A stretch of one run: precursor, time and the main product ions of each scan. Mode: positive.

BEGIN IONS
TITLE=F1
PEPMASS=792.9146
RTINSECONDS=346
337.2520 38
338.2517 15
462.2670 100
463.2673 47
464.2643 21
480.2744 29
481.2810 16
500.2141 47
501.2202 17
520.2634 13
538.2762 30
539.2797 14
554.2404 21
560.2621 15
END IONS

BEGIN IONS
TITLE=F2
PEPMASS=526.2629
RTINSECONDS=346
126.0196 48
148.0016 100
209.1309 27
337.2509 60
395.2563 29
462.2680 69
463.2755 37
464.2768 33
474.2459 54
474.7390 44
484.2429 43
502.2491 53
503.2617 29
520.2684 45
END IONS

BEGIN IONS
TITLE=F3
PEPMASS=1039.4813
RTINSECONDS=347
129.1015 18
230.1535 14
337.2537 13
462.2673 46
463.2706 13
480.2733 14
498.2864 12
538.2841 27
1012.1651 46
1012.4966 84
1012.8328 100
1013.1675 57
1013.4977 30
1013.8277 20
END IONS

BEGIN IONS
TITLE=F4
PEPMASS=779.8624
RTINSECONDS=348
112.0915 27
136.0752 71
159.0725 31
175.1216 44
187.1402 24
270.1385 26
272.1352 41
402.2457 61
462.2623 35
515.3250 54
554.2460 38
586.3627 42
673.3990 100
674.4017 31
END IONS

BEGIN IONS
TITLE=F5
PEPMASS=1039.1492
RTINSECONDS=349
129.1015 22
145.0959 19
337.2504 22
462.2680 54
463.2668 19
480.2732 19
538.2793 27
560.2615 17
1012.1562 73
1012.5067 91
1012.8331 100
1013.1722 68
1013.4983 58
1014.1776 20
END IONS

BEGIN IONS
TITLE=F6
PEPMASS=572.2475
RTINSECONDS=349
183.1621 10
353.1133 9
516.1853 37
517.1870 17
518.1852 10
534.1955 31
535.2026 9
536.2437 16
552.1998 14
554.2460 100
554.7322 9
555.2512 34
556.2371 15
570.2145 25
END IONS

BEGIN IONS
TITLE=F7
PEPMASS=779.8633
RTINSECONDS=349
110.0674 26
120.0824 23
129.1024 30
173.0940 22
201.0868 23
213.0864 26
402.2460 39
462.2630 61
515.3304 45
516.3358 32
554.2451 28
586.3715 28
673.3970 100
674.4028 33
END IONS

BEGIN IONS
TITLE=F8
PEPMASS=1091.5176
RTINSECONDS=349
126.0214 19
201.1209 18
226.1247 19
337.2561 36
462.2680 38
463.2700 22
480.2848 17
538.2794 24
554.2448 25
560.2563 28
561.2606 30
831.8947 24
1089.5240 20
1091.5181 100
END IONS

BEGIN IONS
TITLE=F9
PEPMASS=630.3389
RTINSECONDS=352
110.0705 100
120.0820 46
147.1111 50
178.1330 45
185.1639 87
201.1040 48
212.1014 43
218.1510 76
229.1026 43
235.1085 53
317.2197 45
414.1776 56
501.2105 42
529.2008 44
END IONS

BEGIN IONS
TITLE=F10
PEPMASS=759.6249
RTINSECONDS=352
129.1017 40
136.0762 55
175.1185 41
201.1264 32
319.2489 34
402.2458 55
403.2510 39
515.3335 47
554.2379 61
572.2459 34
586.3598 45
673.3994 100
674.3921 41
741.3271 35
END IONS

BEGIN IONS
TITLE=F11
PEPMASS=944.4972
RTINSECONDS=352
120.0831 23
129.1020 26
145.0966 20
169.0560 20
195.1110 25
319.2393 29
412.2011 20
462.2629 50
463.2549 23
554.2491 100
741.3303 20
824.6606 21
839.3911 20
944.5035 28
END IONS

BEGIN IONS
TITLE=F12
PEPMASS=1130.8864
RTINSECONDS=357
129.1016 38
173.0902 22
229.0839 32
244.0911 48
246.1035 51
248.1575 27
357.1405 100
442.2346 29
462.2657 38
470.2258 25
554.2441 28
560.2663 24
1125.5436 22
1130.8864 62
END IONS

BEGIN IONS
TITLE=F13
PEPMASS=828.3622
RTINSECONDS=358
120.0813 100
129.1006 63
173.0858 29
175.1233 37
203.1057 35
213.0824 36
235.1033 32
242.1493 27
302.1494 32
408.1150 31
437.2186 29
554.2539 48
643.3537 28
826.4205 39
END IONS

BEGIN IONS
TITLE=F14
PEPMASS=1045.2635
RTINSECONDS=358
120.0813 30
129.1037 27
175.1180 39
201.0830 27
229.0811 38
244.0920 72
246.1073 44
288.1305 28
357.1378 100
470.2169 49
488.1975 24
554.2473 37
571.2593 30
1045.2683 28
END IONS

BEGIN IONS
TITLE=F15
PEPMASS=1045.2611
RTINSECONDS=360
120.0827 35
129.1005 40
229.0795 35
243.1375 40
244.0932 100
245.0950 49
246.1092 45
337.2530 38
357.1391 98
462.2632 47
488.1860 37
554.2426 51
563.2915 40
717.3065 40
END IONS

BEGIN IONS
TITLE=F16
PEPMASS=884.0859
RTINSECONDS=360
120.0791 45
136.0755 64
173.0924 36
215.1393 37
340.0485 27
402.2423 31
462.2668 60
554.2462 50
586.3699 39
588.3553 27
673.3993 100
674.4014 33
786.4776 41
875.1211 31
END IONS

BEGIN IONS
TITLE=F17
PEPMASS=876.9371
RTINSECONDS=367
129.1002 45
136.0755 33
159.0901 25
161.0917 26
199.1113 22
241.0802 49
259.0918 30
285.1541 23
330.1281 84
401.1663 100
500.2361 37
554.2470 37
598.2924 24
747.3601 23
END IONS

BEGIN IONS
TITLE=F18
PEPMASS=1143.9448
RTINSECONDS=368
136.0755 39
197.1250 20
215.1389 100
216.1398 21
233.1256 27
243.1339 70
261.1225 30
360.1925 32
406.1960 23
531.3189 26
999.5333 24
1000.5496 22
1008.8956 21
1063.2417 28
END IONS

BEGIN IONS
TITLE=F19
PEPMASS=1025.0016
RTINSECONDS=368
159.0893 39
181.0976 51
232.1387 36
280.1631 43
295.1391 79
436.2162 80
437.2237 40
442.2769 87
535.2825 100
553.2990 60
554.2454 36
560.2672 43
802.3765 45
872.4190 55
END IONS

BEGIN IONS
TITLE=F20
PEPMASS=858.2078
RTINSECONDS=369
129.1021 34
136.0745 79
137.0767 32
201.1235 35
203.1168 32
215.1385 100
243.1331 81
244.1328 45
246.1789 32
261.1221 44
360.1953 43
473.2702 40
500.2721 52
531.3125 44
END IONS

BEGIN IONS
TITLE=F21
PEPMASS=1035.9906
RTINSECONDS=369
120.0815 94
136.0782 45
173.0933 42
205.0958 41
268.1570 42
329.1765 42
337.2458 64
442.2683 58
462.2655 100
538.2916 56
554.2429 58
560.2524 46
686.3402 51
1035.9907 85
END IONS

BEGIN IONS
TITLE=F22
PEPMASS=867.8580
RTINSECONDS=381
120.0797 13
129.1001 12
173.1273 100
174.1318 14
201.1213 62
202.1287 13
243.1298 12
347.1757 13
362.0984 27
452.1550 12
567.1935 14
680.2748 12
827.3455 13
828.3477 13
END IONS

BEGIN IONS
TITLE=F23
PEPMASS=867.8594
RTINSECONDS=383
104.0517 17
120.0803 29
129.1006 17
159.0928 15
173.1282 100
174.1314 17
201.1222 61
202.1243 22
351.1164 24
362.0966 20
538.2495 16
567.1951 17
680.2567 15
827.3392 19
END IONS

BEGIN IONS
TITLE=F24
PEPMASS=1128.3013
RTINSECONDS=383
120.0811 100
183.1500 16
211.1422 25
244.1647 36
276.1299 18
406.2313 40
406.7305 20
407.2267 17
568.2952 17
601.3135 32
714.4018 18
811.4519 73
812.4566 33
813.4592 17
END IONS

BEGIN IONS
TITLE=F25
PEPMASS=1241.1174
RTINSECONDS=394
110.0685 37
120.0800 48
240.1328 34
258.1446 100
359.1584 38
386.1715 34
426.2351 58
464.2788 45
499.2579 45
504.2775 36
598.3130 60
712.3449 36
1172.6168 36
1241.1219 70
END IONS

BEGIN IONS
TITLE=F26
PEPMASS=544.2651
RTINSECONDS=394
120.0821 8
223.9946 7
319.2425 7
339.2664 11
474.9083 6
506.2165 10
508.2393 12
525.2646 7
526.2530 16
527.2537 9
528.2516 7
538.2504 6
541.2482 9
544.2638 100
END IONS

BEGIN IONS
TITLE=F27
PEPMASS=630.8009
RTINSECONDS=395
120.0795 23
136.0721 17
141.0996 16
159.0764 18
216.0963 16
251.1026 18
258.1447 17
269.1216 20
286.1505 18
538.2459 100
540.2471 18
544.2612 16
556.2645 22
594.2939 52
END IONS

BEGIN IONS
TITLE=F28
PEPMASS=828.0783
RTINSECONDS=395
120.0800 72
131.0784 43
173.1290 39
201.1211 47
226.1193 34
240.1341 64
258.1071 39
258.1437 100
426.2345 47
464.2726 36
517.2350 37
544.2700 34
812.4117 38
813.3967 37
END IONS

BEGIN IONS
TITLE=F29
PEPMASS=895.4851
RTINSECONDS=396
120.0784 31
129.1045 41
147.1121 31
215.1350 43
230.1118 29
260.1944 39
300.1589 34
331.2310 29
343.1988 36
345.1381 46
670.3121 38
763.4276 32
877.4717 39
895.4859 100
END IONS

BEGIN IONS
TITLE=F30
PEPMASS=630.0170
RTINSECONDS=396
120.0786 34
258.1445 27
286.1496 34
388.7173 22
427.6941 14
435.1918 19
502.2277 18
538.2474 100
539.2484 54
556.2635 24
566.2958 18
568.3143 17
594.2975 72
595.3004 36
END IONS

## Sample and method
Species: Mus musculus
MS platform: maXis
Preparation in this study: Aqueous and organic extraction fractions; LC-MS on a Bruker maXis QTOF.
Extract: aqueous
Project: Mouse dataset
